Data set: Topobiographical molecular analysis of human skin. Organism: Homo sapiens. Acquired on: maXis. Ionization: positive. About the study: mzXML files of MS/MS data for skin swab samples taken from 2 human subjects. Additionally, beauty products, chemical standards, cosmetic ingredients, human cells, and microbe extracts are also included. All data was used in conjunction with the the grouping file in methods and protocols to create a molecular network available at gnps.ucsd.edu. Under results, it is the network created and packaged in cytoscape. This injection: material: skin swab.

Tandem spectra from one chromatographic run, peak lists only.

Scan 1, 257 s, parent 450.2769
- 97.1032[0.09]
- 117.0806[0.09]
- 125.0992[0.10]
- 135.0845[0.09]
- 145.1027[0.10]
- 189.1139[0.13]
- 227.1259[0.95]
- 228.1318[0.19]
- 245.1365[0.54]
- 246.1432[0.14]
- 298.0491[0.09]
- 315.1824[0.10]
- 397.2221[0.50]
- 398.2273[0.11]
- 415.2336[1.00]
- 416.2355[0.28]
- 417.2458[0.12]
- 433.2187[0.12]

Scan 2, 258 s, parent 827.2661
- 115.0565[0.11]
- 122.0653[0.11]
- 133.1069[0.11]
- 197.0952[0.10]
- 349.1819[0.10]
- 395.0795[0.12]
- 410.0937[0.15]
- 425.1176[1.00]
- 425.2180[0.19]
- 426.1248[0.20]
- 427.1407[0.10]
- 469.2916[0.10]
- 600.0848[0.11]
- 646.2834[0.11]
- 652.9722[0.10]
- 681.4050[0.11]
- 725.1770[0.12]
- 777.2798[0.10]

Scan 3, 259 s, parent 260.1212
- 113.9651[0.31]
- 119.0854[0.78]
- 121.0985[0.33]
- 128.9854[0.30]
- 135.1192[0.31]
- 171.0703[0.30]
- 196.0220[0.33]
- 201.0827[0.70]
- 219.0863[0.25]
- 223.1732[0.31]
- 237.1013[1.00]
- 240.1913[0.22]
- 241.1949[0.30]
- 244.1433[0.34]
- 258.0800[0.27]

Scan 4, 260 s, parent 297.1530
- 107.0495[1.00]
- 108.0517[0.25]
- 121.0679[0.06]
- 127.0777[0.06]
- 133.0665[0.21]
- 139.0765[0.06]
- 149.0617[0.07]
- 203.0029[0.07]
- 209.1312[0.06]
- 246.1136[0.08]
- 252.0753[0.06]
- 257.2483[0.17]
- 258.2490[0.10]
- 259.2033[0.07]
- 266.1294[0.08]
- 276.0606[0.07]
- 276.0887[0.10]
- 280.1486[0.06]

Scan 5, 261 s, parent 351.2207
- 120.0921[0.38]
- 121.1008[0.37]
- 163.0713[0.42]
- 187.1479[0.37]
- 221.0518[0.37]
- 223.0782[0.44]
- 263.1347[0.38]
- 293.1612[0.40]
- 309.0954[0.40]
- 312.0326[0.42]
- 316.1893[0.38]
- 330.2137[0.37]
- 331.1609[0.46]
- 333.1538[0.37]
- 349.1982[1.00]

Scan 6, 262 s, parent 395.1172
- 105.0704[0.34]
- 107.0503[0.38]
- 111.1221[0.41]
- 114.0989[0.36]
- 145.1004[0.34]
- 149.0958[0.43]
- 167.1099[0.36]
- 177.1274[0.36]
- 191.0712[0.34]
- 209.1562[0.82]
- 259.1605[0.52]
- 305.1375[0.36]
- 329.6649[0.38]
- 357.2114[0.54]
- 365.0639[0.52]
- 380.0836[1.00]
- 385.1761[0.41]
- 393.2575[0.43]

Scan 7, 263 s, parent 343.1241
- 105.0332[0.33]
- 125.0198[0.28]
- 132.0568[0.23]
- 153.0186[0.63]
- 163.0764[1.00]
- 164.0795[0.17]
- 181.0137[0.19]
- 199.0197[0.16]
- 211.1342[0.22]
- 228.0497[0.19]
- 268.1930[0.12]
- 279.1945[0.14]
- 285.0764[0.50]
- 286.0827[0.13]
- 299.0901[0.18]
- 312.0630[0.14]
- 313.0694[0.62]
- 328.0904[0.22]

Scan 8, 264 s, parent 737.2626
- 95.0503[0.10]
- 97.0651[0.08]
- 100.1129[0.07]
- 126.0556[0.08]
- 166.1372[0.07]
- 205.1985[0.08]
- 282.9008[0.08]
- 317.7006[0.09]
- 335.0483[0.10]
- 365.0539[0.08]
- 365.0997[0.59]
- 366.1052[0.18]
- 395.1087[1.00]
- 396.1096[0.36]
- 397.1181[0.08]
- 446.6879[0.08]
- 544.3209[0.08]
- 725.4125[0.11]

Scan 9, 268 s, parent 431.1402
- 127.0733[0.32]
- 255.0767[0.36]
- 257.0779[0.36]
- 287.0557[0.51]
- 294.2174[0.34]
- 295.0569[0.36]
- 296.1986[0.34]
- 329.0618[1.00]
- 341.0636[0.45]
- 343.0384[0.43]
- 358.0678[0.47]
- 377.2772[0.45]
- 385.0529[0.35]
- 385.1877[0.34]
- 401.0905[0.42]
- 411.2314[0.54]
- 416.1064[0.54]
- 429.2598[0.39]

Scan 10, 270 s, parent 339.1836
- 127.0396[0.07]
- 129.0712[0.07]
- 156.0747[0.07]
- 163.1093[0.07]
- 164.0094[0.09]
- 166.0859[0.07]
- 177.9882[0.08]
- 215.1677[0.07]
- 219.1404[0.08]
- 229.0956[0.08]
- 250.8993[0.07]
- 259.1699[0.08]
- 287.1628[0.08]
- 294.0843[0.08]
- 319.2154[0.11]
- 337.1046[1.00]
- 337.1449[0.08]
- 337.1997[0.11]

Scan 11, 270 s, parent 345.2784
- 105.0343[0.14]
- 109.1005[0.05]
- 113.9163[0.07]
- 135.0429[0.05]
- 163.0751[0.20]
- 226.2166[1.00]
- 227.2195[0.13]
- 228.2251[0.05]
- 249.2017[0.08]
- 261.1905[0.05]
- 262.2227[0.05]
- 292.2019[0.06]
- 299.2654[0.09]
- 309.1982[0.05]
- 343.1197[0.12]
- 343.1598[0.06]
- 343.2134[0.06]
- 345.2758[0.24]

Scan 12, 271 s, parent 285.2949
- 101.0620[0.06]
- 106.0836[0.04]
- 111.0424[0.06]
- 137.0919[0.05]
- 141.0553[0.04]
- 145.0620[0.04]
- 164.9196[0.06]
- 194.1670[0.04]
- 205.1358[0.04]
- 215.2027[0.05]
- 218.0998[0.05]
- 240.2309[0.53]
- 241.2341[0.16]
- 269.1804[0.07]
- 269.2554[0.05]
- 274.1646[0.04]
- 283.1750[0.04]
- 285.2911[1.00]

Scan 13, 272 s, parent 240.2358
- 105.0328[0.49]
- 110.1037[0.27]
- 163.0751[1.00]
- 164.0763[0.29]
- 164.9186[0.28]
- 183.1791[0.25]
- 190.0665[0.30]
- 198.1027[0.32]
- 199.0648[0.30]
- 200.0282[0.27]
- 200.1238[0.32]
- 209.1100[0.25]
- 213.1485[0.25]
- 223.1306[0.27]
- 237.1026[0.24]

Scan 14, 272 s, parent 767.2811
- 133.0657[0.08]
- 133.0977[0.09]
- 208.1250[0.08]
- 240.2316[0.10]
- 346.1345[0.07]
- 349.8618[0.07]
- 361.2421[0.06]
- 363.2198[0.12]
- 365.1353[1.00]
- 365.2760[0.23]
- 366.1354[0.28]
- 366.2844[0.07]
- 395.0771[0.11]
- 410.0869[0.09]
- 425.1192[0.35]
- 580.1387[0.08]
- 693.1420[0.08]
- 707.3783[0.07]

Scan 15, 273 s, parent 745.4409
- 95.0852[0.04]
- 182.0319[0.05]
- 240.2326[0.92]
- 241.2351[0.24]
- 252.1605[0.05]
- 312.9098[0.05]
- 339.2354[0.05]
- 340.1804[0.06]
- 343.2949[1.00]
- 344.2980[0.24]
- 345.1315[0.06]
- 362.2715[0.06]
- 365.2793[0.19]
- 425.1286[0.07]
- 538.9024[0.05]
- 602.1413[0.05]
- 614.3798[0.05]
- 709.9134[0.05]

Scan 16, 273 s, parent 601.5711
- 102.0537[0.09]
- 114.1030[0.08]
- 166.0858[0.11]
- 167.1046[0.09]
- 180.1431[0.09]
- 240.2330[0.83]
- 241.2320[0.10]
- 242.2431[0.09]
- 265.1216[0.09]
- 273.1022[0.09]
- 301.2854[1.00]
- 302.2876[0.27]
- 366.2802[0.13]
- 401.2240[0.09]
- 429.2674[0.09]
- 444.2370[0.12]
- 449.2038[0.08]
- 453.0508[0.08]

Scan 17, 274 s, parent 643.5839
- 105.0744[0.06]
- 119.0832[0.06]
- 123.1175[0.07]
- 133.0839[0.06]
- 149.0592[0.07]
- 202.0634[0.08]
- 211.1475[0.06]
- 216.1223[0.06]
- 240.2310[1.00]
- 241.2338[0.13]
- 260.0251[0.09]
- 301.2864[0.22]
- 302.2821[0.09]
- 343.2948[0.73]
- 344.2970[0.24]
- 523.3019[0.06]
- 539.1979[0.07]
- 573.0875[0.06]

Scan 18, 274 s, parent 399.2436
- 137.0976[0.34]
- 193.0576[0.34]
- 193.9813[0.34]
- 227.0598[0.34]
- 255.0797[0.36]
- 266.0904[0.36]
- 280.0298[0.61]
- 284.0775[0.53]
- 287.0581[0.43]
- 299.0549[0.79]
- 311.0951[0.46]
- 312.0708[0.37]
- 330.0692[0.50]
- 344.1658[0.37]
- 355.0799[0.36]
- 397.1814[0.74]
- 397.2476[0.37]
- 399.2416[1.00]

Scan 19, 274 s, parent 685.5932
- 135.0775[0.09]
- 183.1683[0.10]
- 201.7866[0.11]
- 208.0648[0.09]
- 239.0414[0.10]
- 240.2330[1.00]
- 241.2375[0.15]
- 343.2942[0.60]
- 344.3072[0.23]
- 351.2317[0.09]
- 365.2773[0.33]
- 395.2728[0.09]
- 427.2556[0.09]
- 498.2850[0.09]
- 524.2165[0.09]
- 627.8171[0.09]
- 641.8127[0.09]
- 685.5873[0.49]

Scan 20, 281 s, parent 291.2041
- 106.0835[0.05]
- 273.1937[0.11]
- 288.2885[0.20]
- 289.2925[1.00]

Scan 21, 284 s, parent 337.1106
- 131.0891[0.43]
- 167.1380[0.61]
- 183.1387[0.45]
- 193.1956[0.48]
- 231.1191[0.50]
- 261.1805[0.48]
- 278.2549[0.43]
- 280.1551[0.48]
- 281.1443[0.50]
- 291.1966[0.43]
- 296.0409[0.57]
- 302.2164[0.43]
- 305.1753[0.48]
- 310.6664[0.57]
- 317.2681[0.43]
- 335.1785[0.57]
- 335.2215[1.00]

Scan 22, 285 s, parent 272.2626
- 104.0700[0.50]
- 107.0852[0.43]
- 123.1174[0.48]
- 125.0931[0.50]
- 127.0553[0.41]
- 198.1095[0.52]
- 229.0835[0.57]
- 237.1947[0.33]
- 245.1009[0.61]
- 254.2460[1.00]
- 255.2480[0.46]
- 270.0094[0.48]
- 270.2830[0.87]

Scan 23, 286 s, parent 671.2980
- 107.0954[0.06]
- 121.1072[0.06]
- 131.0753[0.06]
- 133.0816[0.06]
- 165.0983[0.10]
- 215.1239[0.06]
- 227.1407[0.06]
- 229.0715[0.06]
- 255.1146[0.07]
- 297.2052[0.06]
- 305.2170[0.06]
- 357.1885[0.08]
- 365.1342[0.09]
- 387.1447[0.06]
- 637.4481[0.06]
- 656.3647[0.06]
- 669.2736[0.14]
- 671.2912[1.00]

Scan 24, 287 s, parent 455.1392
- 105.0336[0.19]
- 111.0800[0.23]
- 117.0719[0.18]
- 169.1048[0.24]
- 227.1257[0.19]
- 269.1780[0.27]
- 283.1145[0.20]
- 390.3629[0.20]
- 417.3073[0.20]
- 419.3152[0.19]
- 425.1039[0.40]
- 426.0808[0.35]
- 435.1862[0.19]
- 439.2685[0.23]
- 440.1086[1.00]
- 441.1127[0.43]
- 442.1150[0.58]
- 453.1149[0.63]

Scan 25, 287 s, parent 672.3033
- 99.0771[0.73]
- 155.1050[1.00]
- 241.1175[0.90]
- 243.1323[0.73]
- 245.1102[0.80]
- 267.2266[0.77]
- 279.1477[0.73]
- 286.1669[0.70]
- 345.1734[0.83]
- 359.2241[0.70]
- 373.1747[0.70]
- 383.0053[0.70]
- 383.1882[0.90]
- 387.1564[0.73]
- 493.0970[0.77]
- 505.2589[0.80]
- 669.2729[0.77]
- 670.2784[1.00]

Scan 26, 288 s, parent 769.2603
- 151.0758[0.07]
- 168.0981[0.08]
- 187.1151[0.07]
- 219.1491[0.08]
- 230.1318[0.07]
- 293.1745[0.07]
- 315.2139[0.08]
- 335.2182[1.00]
- 336.2247[0.37]
- 337.1035[0.57]
- 338.1059[0.31]
- 341.2070[0.09]
- 425.0848[0.14]
- 455.1324[0.47]
- 455.3047[0.09]
- 456.1309[0.15]
- 493.0838[0.08]
- 552.2156[0.07]

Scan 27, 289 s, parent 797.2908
- 105.0683[0.12]
- 117.0741[0.08]
- 137.0930[0.07]
- 243.1998[0.08]
- 365.1356[1.00]
- 365.1911[0.09]
- 366.1388[0.35]
- 394.7315[0.07]
- 411.0765[0.08]
- 425.0795[0.14]
- 426.0913[0.11]
- 455.1282[0.36]
- 455.4025[0.07]
- 456.1400[0.09]
- 483.9704[0.09]
- 523.2202[0.07]
- 570.3589[0.07]
- 685.3807[0.07]

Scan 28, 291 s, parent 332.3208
- 98.9833[0.11]
- 105.0330[0.12]
- 149.0598[0.27]
- 152.1137[0.06]
- 155.1077[0.06]
- 204.0210[0.06]
- 230.1922[0.07]
- 251.2016[0.07]
- 270.2787[0.13]
- 271.2293[0.06]
- 279.1943[0.07]
- 280.2367[0.07]
- 314.1842[0.06]
- 317.2065[0.05]
- 332.3161[1.00]

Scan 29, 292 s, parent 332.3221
- 98.9844[0.13]
- 125.0997[0.14]
- 125.1331[0.15]
- 143.1027[0.18]
- 149.0588[1.00]
- 174.1236[0.16]
- 178.9948[0.14]
- 180.0710[0.14]
- 183.1387[0.14]
- 187.0009[0.15]
- 246.1541[0.14]
- 252.1163[0.14]
- 263.0797[0.15]
- 270.2781[0.20]
- 279.2335[0.32]
- 296.1881[0.15]
- 307.0329[0.15]
- 330.2972[0.14]

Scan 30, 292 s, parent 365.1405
- 110.0703[0.06]
- 153.1306[0.05]
- 156.0775[0.08]
- 167.1046[0.04]
- 174.1367[0.06]
- 201.1460[0.04]
- 254.1027[0.05]
- 261.1388[0.05]
- 267.0545[0.05]
- 271.0898[0.05]
- 279.1013[0.04]
- 287.0859[0.04]
- 321.2860[0.04]
- 323.1346[0.04]
- 341.7028[0.05]
- 347.2228[0.07]
- 363.1800[0.08]
- 365.1373[1.00]
